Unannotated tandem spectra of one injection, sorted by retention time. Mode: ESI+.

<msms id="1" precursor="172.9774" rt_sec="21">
<msms>
<ion x="84.9595" height="100"/>
<ion x="91.0590" height="15"/>
<ion x="102.9733" height="12"/>
<ion x="106.9343" height="11"/>
<ion x="107.9472" height="13"/>
<ion x="113.0628" height="18"/>
<ion x="113.9640" height="13"/>
<ion x="114.9485" height="14"/>
<ion x="114.9736" height="25"/>
<ion x="118.9417" height="38"/>
<ion x="120.9829" height="16"/>
<ion x="122.9690" height="14"/>
<ion x="123.9439" height="12"/>
<ion x="128.9493" height="33"/>
<ion x="136.9531" height="36"/>
<ion x="145.1007" height="11"/>
<ion x="146.9658" height="27"/>
<ion x="161.0150" height="12"/>
</msms>
</msms>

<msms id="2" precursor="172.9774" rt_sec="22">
<msms>
<ion x="74.9451" height="8"/>
<ion x="82.0637" height="8"/>
<ion x="84.9615" height="100"/>
<ion x="86.9413" height="10"/>
<ion x="90.9475" height="17"/>
<ion x="95.0489" height="13"/>
<ion x="107.9465" height="11"/>
<ion x="108.9594" height="9"/>
<ion x="109.1042" height="10"/>
<ion x="114.9717" height="13"/>
<ion x="118.0400" height="9"/>
<ion x="120.9834" height="9"/>
<ion x="128.9500" height="28"/>
<ion x="131.9292" height="15"/>
<ion x="135.9454" height="10"/>
<ion x="137.0284" height="9"/>
<ion x="141.9641" height="9"/>
<ion x="164.9730" height="15"/>
</msms>
</msms>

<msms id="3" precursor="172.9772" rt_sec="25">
<msms>
<ion x="74.9741" height="13"/>
<ion x="84.9596" height="100"/>
<ion x="94.0636" height="11"/>
<ion x="95.0498" height="21"/>
<ion x="99.0440" height="13"/>
<ion x="100.9454" height="14"/>
<ion x="100.9892" height="11"/>
<ion x="102.9445" height="24"/>
<ion x="114.0588" height="12"/>
<ion x="114.9710" height="15"/>
<ion x="115.9801" height="16"/>
<ion x="119.9416" height="10"/>
<ion x="128.9493" height="17"/>
<ion x="133.9240" height="15"/>
<ion x="134.9930" height="15"/>
<ion x="136.9563" height="21"/>
<ion x="144.9956" height="13"/>
<ion x="159.0193" height="15"/>
</msms>
</msms>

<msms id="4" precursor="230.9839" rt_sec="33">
<msms>
<ion x="90.9482" height="100"/>
<ion x="95.9705" height="11"/>
<ion x="100.9687" height="51"/>
<ion x="113.9663" height="17"/>
<ion x="115.9577" height="31"/>
<ion x="116.9602" height="30"/>
<ion x="118.9428" height="41"/>
<ion x="125.9594" height="12"/>
<ion x="128.9478" height="25"/>
<ion x="134.9766" height="34"/>
<ion x="135.9483" height="17"/>
<ion x="136.9528" height="27"/>
<ion x="143.9541" height="19"/>
<ion x="144.9571" height="18"/>
<ion x="146.9617" height="15"/>
<ion x="153.9528" height="13"/>
<ion x="179.9698" height="15"/>
<ion x="180.9820" height="24"/>
</msms>
</msms>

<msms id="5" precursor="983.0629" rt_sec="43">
<msms>
<ion x="175.9925" height="5"/>
<ion x="245.9302" height="5"/>
<ion x="247.9346" height="6"/>
<ion x="256.9652" height="8"/>
<ion x="265.9452" height="4"/>
<ion x="319.9533" height="5"/>
<ion x="321.9301" height="7"/>
<ion x="434.8883" height="6"/>
<ion x="451.9611" height="5"/>
<ion x="563.9598" height="5"/>
<ion x="655.9601" height="5"/>
<ion x="677.9711" height="9"/>
<ion x="790.0027" height="15"/>
<ion x="922.0150" height="100"/>
<ion x="923.0138" height="17"/>
</msms>
</msms>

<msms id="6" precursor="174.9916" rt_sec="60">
<msms>
<ion x="84.9598" height="100"/>
<ion x="86.0971" height="14"/>
<ion x="90.9502" height="11"/>
<ion x="97.0568" height="17"/>
<ion x="100.9887" height="18"/>
<ion x="102.9438" height="6"/>
<ion x="102.9703" height="43"/>
<ion x="106.9664" height="14"/>
<ion x="111.0423" height="18"/>
<ion x="117.9666" height="7"/>
<ion x="119.0021" height="17"/>
<ion x="130.9986" height="21"/>
<ion x="135.0028" height="27"/>
<ion x="138.9936" height="5"/>
<ion x="146.9930" height="25"/>
<ion x="149.0100" height="13"/>
</msms>
</msms>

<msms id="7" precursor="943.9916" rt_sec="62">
<msms>
<ion x="245.9272" height="15"/>
<ion x="252.9468" height="7"/>
<ion x="337.9667" height="11"/>
<ion x="426.3640" height="9"/>
<ion x="512.7036" height="8"/>
<ion x="566.9699" height="4"/>
<ion x="599.6385" height="7"/>
<ion x="679.2412" height="11"/>
<ion x="713.7968" height="11"/>
<ion x="745.0477" height="9"/>
<ion x="801.7369" height="11"/>
<ion x="903.9981" height="12"/>
<ion x="923.0025" height="9"/>
<ion x="943.9937" height="100"/>
</msms>
</msms>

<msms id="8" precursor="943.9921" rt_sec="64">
<msms>
<ion x="281.9536" height="14"/>
<ion x="453.8372" height="9"/>
<ion x="487.7665" height="8"/>
<ion x="522.6740" height="11"/>
<ion x="528.8030" height="7"/>
<ion x="533.8328" height="7"/>
<ion x="537.6183" height="17"/>
<ion x="574.6208" height="11"/>
<ion x="596.3528" height="13"/>
<ion x="620.6212" height="9"/>
<ion x="640.8089" height="11"/>
<ion x="650.6256" height="11"/>
<ion x="719.6780" height="8"/>
<ion x="775.2646" height="11"/>
<ion x="816.2634" height="10"/>
<ion x="825.5913" height="8"/>
<ion x="904.6322" height="9"/>
<ion x="943.9879" height="100"/>
</msms>
</msms>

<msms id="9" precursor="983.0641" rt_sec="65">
<msms>
<ion x="246.9148" height="5"/>
<ion x="247.9317" height="8"/>
<ion x="319.9323" height="9"/>
<ion x="321.9225" height="11"/>
<ion x="451.9470" height="6"/>
<ion x="453.9586" height="7"/>
<ion x="677.9716" height="10"/>
<ion x="789.9959" height="14"/>
<ion x="922.0106" height="100"/>
<ion x="923.0139" height="21"/>
</msms>
</msms>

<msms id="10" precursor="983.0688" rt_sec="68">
<msms>
<ion x="176.0026" height="6"/>
<ion x="245.9360" height="6"/>
<ion x="247.9315" height="14"/>
<ion x="321.9377" height="9"/>
<ion x="677.9813" height="6"/>
<ion x="789.9835" height="6"/>
<ion x="922.0093" height="100"/>
<ion x="922.9987" height="12"/>
<ion x="924.0240" height="5"/>
</msms>
</msms>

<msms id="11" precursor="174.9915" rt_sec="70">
<msms>
<ion x="78.9968" height="12"/>
<ion x="84.9608" height="100"/>
<ion x="90.9493" height="10"/>
<ion x="96.0525" height="9"/>
<ion x="102.9703" height="10"/>
<ion x="104.9726" height="15"/>
<ion x="107.9470" height="11"/>
<ion x="108.9588" height="13"/>
<ion x="111.9814" height="9"/>
<ion x="112.9967" height="15"/>
<ion x="113.0216" height="10"/>
<ion x="116.9884" height="9"/>
<ion x="119.0022" height="13"/>
<ion x="131.0714" height="12"/>
<ion x="132.9659" height="18"/>
<ion x="149.0038" height="10"/>
<ion x="153.0138" height="11"/>
<ion x="153.9670" height="10"/>
</msms>
</msms>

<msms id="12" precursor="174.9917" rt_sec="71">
<msms>
<ion x="82.9800" height="10"/>
<ion x="84.9609" height="100"/>
<ion x="86.9622" height="14"/>
<ion x="91.0570" height="9"/>
<ion x="94.9836" height="9"/>
<ion x="100.9911" height="20"/>
<ion x="102.9694" height="18"/>
<ion x="108.9594" height="9"/>
<ion x="119.0008" height="15"/>
<ion x="120.9808" height="8"/>
<ion x="128.9493" height="10"/>
<ion x="128.9879" height="20"/>
<ion x="130.0648" height="14"/>
<ion x="131.0056" height="17"/>
<ion x="134.0115" height="12"/>
<ion x="147.0003" height="10"/>
<ion x="149.9861" height="11"/>
<ion x="165.0031" height="9"/>
</msms>
</msms>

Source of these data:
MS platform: maXis
Run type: blank
Title: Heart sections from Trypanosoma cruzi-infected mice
